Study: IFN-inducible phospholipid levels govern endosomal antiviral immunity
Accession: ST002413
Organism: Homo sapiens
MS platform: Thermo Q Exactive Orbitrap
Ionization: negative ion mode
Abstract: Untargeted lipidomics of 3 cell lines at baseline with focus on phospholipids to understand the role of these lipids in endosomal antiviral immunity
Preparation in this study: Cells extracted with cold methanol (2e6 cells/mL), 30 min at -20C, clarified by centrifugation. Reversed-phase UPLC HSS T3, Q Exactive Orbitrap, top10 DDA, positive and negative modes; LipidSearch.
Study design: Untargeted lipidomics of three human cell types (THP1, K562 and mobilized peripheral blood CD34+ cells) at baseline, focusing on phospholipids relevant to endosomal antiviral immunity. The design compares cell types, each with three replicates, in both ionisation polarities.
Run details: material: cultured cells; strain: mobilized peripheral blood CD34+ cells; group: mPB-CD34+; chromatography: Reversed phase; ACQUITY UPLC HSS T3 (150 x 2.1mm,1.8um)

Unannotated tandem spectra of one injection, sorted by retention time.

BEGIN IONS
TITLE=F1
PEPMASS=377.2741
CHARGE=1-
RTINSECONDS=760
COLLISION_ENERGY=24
92.0763 100
92.0713 57
105.8967 52
95.1737 50
117.7854 45
60.8707 45
70.7048 44
99.4302 43
78.3346 41
104.1650 40
51.0896 39
58.7845 35
END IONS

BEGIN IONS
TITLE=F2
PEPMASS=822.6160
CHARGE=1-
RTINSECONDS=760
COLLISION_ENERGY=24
61.9871 100
303.2352 10
628.5202 6
281.2505 5
92.0725 5
92.0773 3
354.7550 3
201.0706 3
180.9253 3
69.0049 3
94.0834 3
END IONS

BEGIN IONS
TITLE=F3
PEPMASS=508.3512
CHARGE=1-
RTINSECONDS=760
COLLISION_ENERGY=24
61.9870 100
59.0125 81
454.2269 8
92.0723 8
280.1146 8
338.2897 8
54.9863 7
186.1954 7
59.0828 6
73.9484 6
END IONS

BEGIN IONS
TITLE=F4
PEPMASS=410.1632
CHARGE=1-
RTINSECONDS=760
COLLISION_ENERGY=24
325.1850 100
92.0743 27
326.1876 22
61.9871 19
293.7061 9
309.7102 8
187.0948 7
300.7846 7
74.0192 7
219.8207 7
67.9008 7
END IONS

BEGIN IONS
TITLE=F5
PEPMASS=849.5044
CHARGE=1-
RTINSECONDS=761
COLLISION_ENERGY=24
61.9870 100
303.2339 50
92.0757 38
304.2394 15
255.2336 15
277.0637 13
767.3489 12
737.9146 11
354.1910 11
105.0801 11
456.3737 10
233.9444 10
251.8286 10
138.9995 10
END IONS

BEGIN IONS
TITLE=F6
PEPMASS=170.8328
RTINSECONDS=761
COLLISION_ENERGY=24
170.8327 100
168.8358 31
125.8915 24
59.0124 17
61.9869 16
127.1121 15
92.0774 9
168.9885 6
89.0231 5
134.8645 5
125.0964 4
142.1645 4
END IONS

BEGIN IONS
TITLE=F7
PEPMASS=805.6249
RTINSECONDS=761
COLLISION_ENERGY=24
281.2495 100
255.2336 84
627.5220 60
628.5215 27
282.2531 23
303.2343 23
759.6161 21
744.5421 13
760.6133 11
61.9868 9
179.8034 8
188.9605 7
133.8767 7
END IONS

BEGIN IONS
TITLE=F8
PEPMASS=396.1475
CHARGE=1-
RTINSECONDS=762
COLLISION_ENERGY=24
311.1690 100
61.9870 49
312.1729 28
92.0728 18
339.2007 11
92.0778 9
93.9416 8
END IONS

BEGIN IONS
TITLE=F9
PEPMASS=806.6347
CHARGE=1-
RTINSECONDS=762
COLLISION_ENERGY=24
255.2331 100
281.2494 80
627.5228 77
303.2341 51
61.9869 51
628.5255 49
759.6195 36
760.6243 27
282.2516 23
92.0733 21
256.2374 13
192.9517 13
END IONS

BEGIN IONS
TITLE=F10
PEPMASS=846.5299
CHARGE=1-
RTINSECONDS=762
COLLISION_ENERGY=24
281.2494 100
303.2335 61
61.9869 45
771.6337 24
83.0238 20
764.5197 20
282.2536 19
772.6490 19
304.2381 12
212.7652 10
END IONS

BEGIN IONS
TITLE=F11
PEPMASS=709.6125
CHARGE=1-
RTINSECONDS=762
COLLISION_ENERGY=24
61.9870 100
92.0723 14
434.3268 12
94.9449 10
92.0770 9
306.9537 9
310.3015 8
55.0231 7
63.0200 7
END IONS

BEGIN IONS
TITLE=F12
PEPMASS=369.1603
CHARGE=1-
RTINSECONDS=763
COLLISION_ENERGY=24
311.1704 100
92.0720 75
61.9870 60
367.3590 42
142.1883 33
END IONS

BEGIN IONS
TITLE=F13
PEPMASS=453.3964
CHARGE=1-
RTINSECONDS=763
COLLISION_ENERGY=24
83.0489 100
453.3964 26
121.0282 12
127.0393 9
113.0234 8
92.0756 8
142.1761 8
444.4812 8
81.0339 8
450.8008 7
END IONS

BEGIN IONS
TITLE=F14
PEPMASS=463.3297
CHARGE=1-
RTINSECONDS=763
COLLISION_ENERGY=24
59.0125 100
61.9871 41
92.0755 20
311.1698 15
251.3170 11
288.2728 10
62.8906 8
174.9527 8
END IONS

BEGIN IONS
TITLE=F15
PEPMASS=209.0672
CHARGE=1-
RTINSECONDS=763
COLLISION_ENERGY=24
209.0672 100
76.9688 71
119.9615 58
61.9869 53
207.0120 44
191.0566 38
92.0727 30
164.8949 25
107.9252 24
117.9458 23
91.9199 21
59.0125 21
151.9521 19
89.9246 19
190.8791 18
52.8933 16
58.9146 14
END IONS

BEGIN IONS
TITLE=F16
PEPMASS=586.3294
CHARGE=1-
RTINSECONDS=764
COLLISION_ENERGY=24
61.9871 100
92.0729 19
255.2332 19
518.0240 9
92.0779 8
END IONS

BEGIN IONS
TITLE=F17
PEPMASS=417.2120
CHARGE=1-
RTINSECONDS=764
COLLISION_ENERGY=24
417.2101 100
343.9214 26
53.0620 20
54.0082 19
END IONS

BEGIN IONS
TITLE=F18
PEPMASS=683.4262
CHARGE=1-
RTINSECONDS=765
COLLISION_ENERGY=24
505.3230 100
506.3274 33
92.0734 30
637.4169 28
370.0177 12
92.0790 11
61.9872 11
67.9532 10
112.0639 10
END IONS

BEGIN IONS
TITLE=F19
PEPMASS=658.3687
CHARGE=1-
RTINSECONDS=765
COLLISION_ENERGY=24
61.9870 100
448.4734 9
92.0752 9
123.0283 9
227.9462 8
244.3066 8
62.0806 6
END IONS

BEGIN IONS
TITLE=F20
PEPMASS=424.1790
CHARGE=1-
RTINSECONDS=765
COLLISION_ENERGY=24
339.2002 100
340.2040 42
61.9868 42
231.1294 16
292.0655 15
83.0489 15
135.0583 14
298.2187 12
91.0022 12
66.0343 12
END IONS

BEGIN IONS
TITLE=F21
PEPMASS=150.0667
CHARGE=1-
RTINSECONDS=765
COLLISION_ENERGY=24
61.9869 100
65.0131 100
83.0237 91
92.0738 78
108.8984 59
91.9299 59
65.9971 57
150.0665 54
136.0155 43
63.9913 41
133.0758 37
108.0201 36
92.0243 32
82.0284 28
93.9461 26
END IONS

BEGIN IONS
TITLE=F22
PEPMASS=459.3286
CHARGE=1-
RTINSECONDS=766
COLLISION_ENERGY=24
459.3284 100
92.0752 12
51.0375 6
61.9868 5
156.0948 4
328.9405 4
352.3679 4
74.8818 3
END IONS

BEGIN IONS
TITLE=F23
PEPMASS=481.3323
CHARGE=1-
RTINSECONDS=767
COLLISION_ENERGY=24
61.9869 100
425.6633 66
303.2628 58
89.0985 49
END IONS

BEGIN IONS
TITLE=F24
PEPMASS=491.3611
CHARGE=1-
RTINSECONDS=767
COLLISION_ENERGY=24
92.0752 100
445.3544 50
439.7461 37
195.1752 32
437.3307 31
251.7910 29
84.9903 28
214.8256 28
59.0122 26
END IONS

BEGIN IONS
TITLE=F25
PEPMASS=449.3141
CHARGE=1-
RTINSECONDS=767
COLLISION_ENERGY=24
61.9870 100
92.0768 78
118.1786 76
91.3397 68
110.6622 67
63.2922 61
173.7522 60
54.2686 57
52.3488 57
END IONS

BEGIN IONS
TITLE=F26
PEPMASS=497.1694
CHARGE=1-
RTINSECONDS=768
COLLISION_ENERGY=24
497.1677 100
61.9869 14
466.3825 14
85.8904 12
116.8606 11
235.7703 11
105.1186 10
96.9999 10
51.9149 8
END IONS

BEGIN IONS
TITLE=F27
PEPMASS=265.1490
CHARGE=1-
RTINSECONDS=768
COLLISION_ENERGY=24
265.1487 100
92.0751 27
61.9870 23
96.9587 18
126.0419 10
239.2472 10
83.0238 10
194.8420 9
201.0804 9
83.0942 8
END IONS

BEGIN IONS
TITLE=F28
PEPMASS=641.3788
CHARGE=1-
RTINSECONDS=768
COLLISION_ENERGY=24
463.2765 100
505.3197 76
506.3220 56
601.2787 35
74.9256 25
END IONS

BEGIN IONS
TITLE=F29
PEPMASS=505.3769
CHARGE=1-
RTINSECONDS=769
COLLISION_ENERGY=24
59.0125 100
445.3547 8
459.3276 8
460.3320 4
446.3575 3
104.0487 2
END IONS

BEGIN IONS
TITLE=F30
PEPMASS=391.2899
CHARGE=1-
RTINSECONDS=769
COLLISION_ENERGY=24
59.0125 100
92.0760 4
60.0158 3
END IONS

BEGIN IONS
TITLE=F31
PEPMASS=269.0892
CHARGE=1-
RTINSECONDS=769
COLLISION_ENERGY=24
59.0125 100
267.2325 16
237.8705 16
209.0660 16
236.0973 15
92.0731 14
132.9330 10
66.0048 9
END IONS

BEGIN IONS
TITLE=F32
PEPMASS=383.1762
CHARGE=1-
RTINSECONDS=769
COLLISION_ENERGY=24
59.0125 100
297.1544 38
325.1851 23
323.1543 23
61.9869 15
334.8553 11
55.0248 9
75.0838 8
END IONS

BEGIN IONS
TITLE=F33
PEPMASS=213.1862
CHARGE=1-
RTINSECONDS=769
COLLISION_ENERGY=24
213.1860 100
61.9870 50
180.0328 20
59.0124 18
197.9918 17
92.0720 15
180.8593 13
168.9889 12
167.8720 11
179.0367 8
165.9078 8
89.0546 7
END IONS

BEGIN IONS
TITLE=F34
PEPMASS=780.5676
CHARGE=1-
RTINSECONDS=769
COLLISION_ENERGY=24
61.9871 100
255.2327 15
724.7916 10
523.7667 9
771.1258 9
503.7380 9
99.0927 9
527.1798 9
281.2504 9
222.9609 8
215.0111 8
END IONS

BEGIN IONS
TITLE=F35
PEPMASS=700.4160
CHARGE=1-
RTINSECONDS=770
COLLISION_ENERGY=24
61.9871 100
92.0750 17
281.2498 16
255.2328 12
506.3198 7
END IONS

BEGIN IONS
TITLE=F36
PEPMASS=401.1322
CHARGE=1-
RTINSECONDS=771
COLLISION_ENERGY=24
269.0343 100
270.0347 47
61.9868 16
65.9308 13
END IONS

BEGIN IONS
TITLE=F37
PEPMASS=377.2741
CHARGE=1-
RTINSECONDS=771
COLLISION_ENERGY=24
92.0762 100
328.9611 53
332.0682 51
61.9869 48
92.0713 45
256.2299 44
212.8152 42
87.0427 41
95.1298 40
END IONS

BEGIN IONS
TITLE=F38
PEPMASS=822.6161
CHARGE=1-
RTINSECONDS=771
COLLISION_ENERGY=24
61.9870 100
281.2501 8
92.0750 6
628.5229 6
629.5219 4
749.8997 3
509.8250 3
284.1248 3
END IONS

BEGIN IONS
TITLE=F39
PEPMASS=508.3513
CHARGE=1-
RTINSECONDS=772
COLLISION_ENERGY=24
61.9871 100
59.0125 74
92.0730 15
454.0031 7
452.8147 7
60.0158 7
123.1146 7
361.3692 7
142.1576 6
226.8275 6
56.9275 6
52.9614 6
75.9145 6
END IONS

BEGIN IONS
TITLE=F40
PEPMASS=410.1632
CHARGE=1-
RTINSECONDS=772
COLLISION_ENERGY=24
325.1847 100
326.1892 26
61.9871 21
92.0730 9
104.0044 8
END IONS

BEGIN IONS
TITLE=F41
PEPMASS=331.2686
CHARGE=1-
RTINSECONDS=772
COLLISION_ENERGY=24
331.2679 100
253.7506 21
92.0762 19
134.9685 19
216.1696 18
144.9441 18
262.9965 18
145.1925 17
221.1994 17
END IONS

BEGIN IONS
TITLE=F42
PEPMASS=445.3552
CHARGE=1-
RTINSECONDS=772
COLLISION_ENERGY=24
445.3537 100
325.1860 32
248.1482 27
349.1284 26
END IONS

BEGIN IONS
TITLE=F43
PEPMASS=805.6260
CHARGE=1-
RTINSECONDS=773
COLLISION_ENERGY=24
281.2496 100
255.2338 64
627.5220 63
282.2525 39
158.9748 34
253.2182 25
759.6182 24
628.5254 22
744.5457 20
256.2365 18
115.9196 17
760.6196 14
356.9415 12
303.2344 11
92.0768 11
440.7577 9
300.1424 9
283.2672 9
441.6849 9
106.1381 8
67.0594 8
END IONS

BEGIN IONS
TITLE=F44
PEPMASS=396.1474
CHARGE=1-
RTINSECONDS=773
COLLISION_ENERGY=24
311.1694 100
61.9871 35
92.0760 16
312.1730 16
339.2015 12
84.1183 9
264.0395 8
127.1703 7
END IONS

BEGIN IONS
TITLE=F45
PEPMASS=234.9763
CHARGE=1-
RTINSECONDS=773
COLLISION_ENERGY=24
59.0125 100
207.9526 6
191.9838 6
202.9402 4
190.9856 4
201.9411 3
234.9789 3
61.9870 3
203.9413 2
174.0497 2
161.8939 2
END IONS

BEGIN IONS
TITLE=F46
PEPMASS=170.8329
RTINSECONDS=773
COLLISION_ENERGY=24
170.8327 100
168.8360 27
125.8913 24
59.0125 21
61.9869 15
127.1120 10
168.9888 7
83.0236 5
89.0231 4
134.8655 4
108.9950 4
135.8502 4
125.0862 4
127.0759 3
138.1537 3
133.9809 3
124.8415 3
END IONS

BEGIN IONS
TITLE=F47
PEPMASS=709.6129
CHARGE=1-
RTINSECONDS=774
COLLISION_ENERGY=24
61.9870 100
92.0756 3
END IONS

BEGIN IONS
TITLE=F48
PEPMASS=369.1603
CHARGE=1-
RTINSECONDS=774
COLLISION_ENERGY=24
92.0736 100
311.1692 96
61.9869 65
129.9975 31
94.0709 31
83.0490 31
124.8784 28
91.0394 26
END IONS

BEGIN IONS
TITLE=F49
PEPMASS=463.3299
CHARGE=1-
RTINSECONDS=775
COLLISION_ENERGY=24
59.0125 100
61.9871 39
92.0736 15
461.3364 12
324.9487 9
END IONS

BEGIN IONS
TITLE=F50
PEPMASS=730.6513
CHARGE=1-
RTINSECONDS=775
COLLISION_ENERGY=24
83.0238 100
281.2506 46
283.2649 13
282.2540 13
61.9871 12
210.7796 9
279.9012 7
156.9224 7
434.6807 7
95.9405 6
54.0363 6
END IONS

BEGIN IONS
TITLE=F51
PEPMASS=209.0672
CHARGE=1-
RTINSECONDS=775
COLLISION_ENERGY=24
209.0667 100
119.9616 50
76.9687 36
92.0738 36
164.8951 26
191.0563 23
61.9871 22
207.0115 21
90.9223 18
117.9461 17
59.0125 16
91.9300 16
177.8601 15
91.9198 14
108.9116 14
94.9798 13
125.8535 13
182.8857 11
101.9649 11
END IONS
